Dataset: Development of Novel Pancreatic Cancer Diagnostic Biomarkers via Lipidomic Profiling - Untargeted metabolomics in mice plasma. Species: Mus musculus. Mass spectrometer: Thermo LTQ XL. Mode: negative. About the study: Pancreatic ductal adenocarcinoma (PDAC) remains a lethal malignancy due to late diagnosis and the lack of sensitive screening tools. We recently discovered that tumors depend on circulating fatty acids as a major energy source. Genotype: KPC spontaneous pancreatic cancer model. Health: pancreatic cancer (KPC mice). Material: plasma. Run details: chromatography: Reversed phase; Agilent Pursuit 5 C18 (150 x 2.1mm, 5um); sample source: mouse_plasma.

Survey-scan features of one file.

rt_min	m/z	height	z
7.97	138.0	2.1e4	-
8.00	766.5	4.1e4	1
8.01	193.0	1.7e4	-
8.01	171.0	1.5e4	-
8.21	187.0	1.4e5	-
8.21	175.0	9.9e4	-
8.23	160.9	3.1e4	-
8.23	193.0	2.9e4	-
8.26	830.6	8.5e4	1
8.26	201.0	2.7e4	-
8.26	669.6	1.7e4	-
8.32	199.0	2.3e4	-
8.35	249.0	3.0e4	-
8.36	115.3	3.4e4	-
8.36	181.0	2.4e4	-
8.37	187.1	4.1e4	-
8.37	201.1	3.8e4	-
8.37	229.1	3.8e4	-
8.37	285.2	3.2e4	-
8.37	299.3	2.8e4	-
8.37	239.1	2.7e4	-
8.37	145.1	2.7e4	-
8.37	139.0	2.6e4	-
8.37	313.3	2.4e4	-
8.37	131.1	2.2e4	-
8.47	193.0	3.1e4	-
8.48	750.5	2.8e4	-
8.48	103.0	2.7e4	-
8.53	543.5	7.2e4	-
8.53	856.6	4.6e4	1
8.53	160.9	3.4e4	-
8.53	145.9	3.3e4	-
8.54	77.2	2.5e4	-
8.54	93.4	2.4e4	-
8.55	313.3	2.4e4	-
8.56	159.0	2.7e4	-
8.60	609.6	3.7e4	-
8.60	229.2	3.2e4	-
8.61	852.6	2.8e4	-
8.72	181.0	5.7e4	-
